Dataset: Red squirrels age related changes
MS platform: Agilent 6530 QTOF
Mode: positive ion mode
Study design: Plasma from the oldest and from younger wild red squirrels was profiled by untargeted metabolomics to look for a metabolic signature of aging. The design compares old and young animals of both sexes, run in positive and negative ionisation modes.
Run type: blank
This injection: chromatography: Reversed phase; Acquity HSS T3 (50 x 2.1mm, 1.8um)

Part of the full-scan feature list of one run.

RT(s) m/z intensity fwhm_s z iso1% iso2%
60 102.054 3.7e3 8 - - -
60 286.098 5.1e3 5 - - -
61 123.044 3.1e3 7 - - -
61 184.083 5.0e3 5 - - -
61 543.040 3.6e3 5 1 25 -
61 381.028 3.5e3 5 - - -
62 191.018 1.9e4 4 - - -
62 375.014 3.3e3 6 - - -
62 147.075 6.0e3 11 - - -
62 193.096 5.2e3 4 - - -
62 282.122 4.2e3 5 - - -
63 148.044 2.2e4 9 - - -
63 230.990 1.4e4 5 1 10 -
63 405.027 5.6e3 5 - - -
63 361.063 3.7e3 5 - - -
63 249.054 1.1e4 5 - - -
63 129.017 1.0e4 4 - - -
63 236.999 5.8e3 5 - - -
63 116.104 5.5e3 7 - - -
63 147.033 4.0e3 4 - - -
63 252.976 3.9e3 3 - - -
64 139.003 4.7e3 5 - - -
64 318.120 1.5e4 12 - - -
64 157.018 3.2e3 3 - - -
66 295.074 1.5e4 4 - - -
67 101.023 4.4e3 4 - - -
67 141.016 3.9e3 4 - - -
70 171.028 3.2e3 7 - - -
71 166.067 8.7e3 11 - - -
73 122.028 6.4e3 30 - - -
73 91.018 4.6e3 6 - - -
73 281.076 3.1e3 4 - - -
74 84.044 1.7e4 6 1 7 -
74 259.092 9.3e3 4 1 13 -
74 147.069 3.4e3 4 - - -
74 145.028 3.8e3 17 - - -
75 269.160 1.0e4 8 1 19 -
75 233.148 3.7e3 5 1 21 -
76 132.067 1.0e4 2 - - -
76 90.055 8.2e3 4 - - -
77 114.060 3.4e3 5 - - -
77 148.096 1.4e4 17 - - -
77 294.175 3.9e3 8 - - -
78 153.040 1.7e4 9 - - -
79 140.067 3.7e3 10 - - -
79 230.158 4.5e3 33 - - -
79 147.072 3.4e3 7 - - -
80 137.075 8.0e3 5 - - -
80 119.048 3.8e3 5 - - -
81 220.036 1.2e4 5 - - -
81 123.044 8.1e3 6 - - -
81 235.110 4.1e3 2 - - -
81 147.043 5.3e3 7 - - -
82 221.094 2.1e4 5 - - -
82 127.036 5.7e3 7 1 10 -
82 369.225 5.2e3 28 - - -
82 200.127 3.6e3 13 - - -
82 243.077 3.4e3 5 - - -
83 222.091 3.6e3 4 - - -
83 113.034 9.4e3 5 - - -
83 267.059 6.4e3 7 - - -
83 245.076 3.9e3 6 - - -
87 284.500 1.6e4 5 3 49 -
87 426.246 7.4e3 5 2 47 -
90 69.070 7.0e3 12 - - -
91 241.154 6.2e3 26 - - -
92 176.067 5.2e3 12 - - -
92 432.238 3.8e3 10 1 26 -
93 247.057 3.8e3 11 - - -
93 231.084 1.4e4 12 1 11 -
94 205.064 1.0e4 7 1 16 7
96 477.105 3.2e3 13 1 22 -
97 291.073 3.1e3 7 - - -
99 164.074 3.2e3 7 - - -
99 249.055 6.9e3 5 1 16 -
99 276.143 4.8e3 6 - - -
100 146.082 3.5e3 7 - - -
101 199.084 4.1e3 5 - - -
102 129.065 4.7e3 5 - - -
103 342.842 5.3e3 4 3 52 -
103 174.123 4.4e3 4 - - -
103 105.529 3.8e3 5 - - -
104 130.069 6.1e3 7 - - -
104 150.051 3.5e3 5 - - -
104 350.085 4.5e3 14 - - -
105 237.088 3.2e3 5 - - -
106 179.048 5.5e3 97 1 13 -
106 154.052 1.7e4 7 - - -
108 173.077 4.7e3 8 - - -
108 160.076 7.8e3 11 - - -
108 152.071 6.5e3 15 - - -
109 149.018 3.3e3 7 - - -
109 169.048 7.7e3 3 - - -
109 189.008 4.3e3 6 - - -
109 115.040 3.9e3 9 - - -
110 169.051 6.7e3 7 - - -
110 221.092 4.5e3 9 1 22 -
111 175.047 1.3e4 12 - - -
111 298.896 4.9e3 4 - - -
112 137.046 1.3e4 7 1 10 -
112 168.063 3.9e3 16 - - -
112 303.147 3.4e3 6 1 21 -
113 307.045 8.8e3 5 1 15 15
113 291.071 6.6e3 6 1 17 -
113 269.091 5.4e3 7 1 16 -
114 116.056 5.5e3 8 1 13 -
115 58.066 1.9e4 8 1 4 -
115 168.100 3.4e3 9 - - -
115 184.049 1.2e4 6 - - -
115 206.029 3.6e3 6 - - -
116 145.033 1.3e4 15 1 9 -
116 73.011 3.1e3 8 - - -
118 294.151 3.3e3 12 - - -
119 261.145 5.3e3 4 - - -
120 298.896 8.8e3 5 2 28 -
120 189.122 6.4e3 6 - - -
120 249.054 5.2e3 5 1 12 -
120 299.146 5.6e3 6 - - -
120 398.190 4.5e3 5 3 70 -
121 262.165 6.9e3 6 1 14 -
124 465.246 1.0e4 6 1 26 5
124 224.614 4.5e3 5 - - -
124 216.102 3.2e3 8 - - -
126 203.139 1.1e4 6 - - -
128 139.037 4.3e3 5 - - -
128 278.148 3.6e3 7 2 19 -
129 458.272 1.1e4 5 1 23 5
129 169.047 7.4e3 6 - - -
132 176.074 1.3e4 7 - - -
133 247.129 2.0e4 11 1 13 -
134 167.056 9.5e3 12 - - -
134 221.007 3.2e3 4 - - -
136 343.169 9.9e3 4 3 50 -
136 183.052 3.7e3 15 - - -
138 152.071 1.9e4 5 - - -
138 350.086 1.1e4 5 1 19 -
138 328.104 3.8e3 5 1 20 -
138 366.057 3.4e3 5 1 20 -
138 345.130 3.3e3 5 - - -
140 367.151 8.3e3 7 1 19 -
140 151.096 3.7e3 9 - - -
143 141.959 1.5e4 47 - - -
144 84.960 5.8e3 37 - - -
144 167.057 5.6e3 5 - - -
147 172.976 4.4e3 35 - - -
149 311.091 6.6e3 4 - - -
151 121.018 9.1e3 3 - - -
152 151.027 3.1e3 9 - - -
152 248.096 3.6e3 7 - - -
154 331.131 4.4e3 7 1 24 -
154 342.122 4.2e3 6 1 22 -
154 131.016 2.2e4 8 1 10 -
154 534.166 4.3e3 6 1 35 -
155 103.023 7.6e3 8 - - -
155 204.007 5.3e3 9 - - -
155 148.042 3.4e3 8 - - -
155 210.015 3.1e3 7 - - -
156 239.046 5.7e3 8 - - -
162 293.098 1.5e4 52 1 13 -
162 223.086 6.5e3 6 - - -
163 100.075 1.5e4 5 1 6 -
163 350.672 6.2e3 4 2 46 -
163 199.142 5.4e3 4 1 17 -
163 700.338 3.5e3 4 1 37 -
164 151.059 3.9e3 5 - - -
164 452.026 3.5e3 6 - - -
164 376.856 4.0e3 8 3 52 -
165 376.689 3.2e3 7 3 84 -
167 141.958 1.6e4 60 1 14 -
168 466.230 3.5e3 7 1 27 -
170 290.168 1.2e4 5 - - -
170 290.506 3.6e3 7 3 43 -
170 192.027 3.2e3 7 - - -
170 170.044 3.4e3 5 - - -
172 157.083 5.3e3 7 - - -
172 168.063 5.2e3 7 - - -
173 311.125 9.1e3 5 1 18 5
174 158.004 4.5e3 33 - - -
174 169.096 7.5e3 8 - - -
175 266.637 4.1e3 5 2 32 -
175 199.108 7.3e3 9 1 13 -
175 125.070 4.8e3 6 - - -
177 300.672 9.8e3 4 2 35 -
180 189.123 3.2e3 11 - - -
181 219.080 3.6e3 4 - - -
181 220.101 5.1e3 7 - - -
181 314.523 3.7e3 3 3 60 -
181 97.969 3.1e3 57 - - -
182 182.080 3.1e3 13 - - -
183 227.139 3.5e3 9 - - -
185 282.121 6.4e3 5 1 22 -
185 423.720 5.5e3 5 2 44 -
186 233.151 4.0e3 8 - - -
188 118.086 5.7e3 57 - - -
189 174.052 2.1e4 7 1 10 -
190 116.028 3.4e3 39 - - -
191 171.063 8.3e3 6 - - -
192 426.207 6.8e3 5 - - -
192 355.507 5.3e3 6 - - -
192 426.606 5.2e3 5 - - -
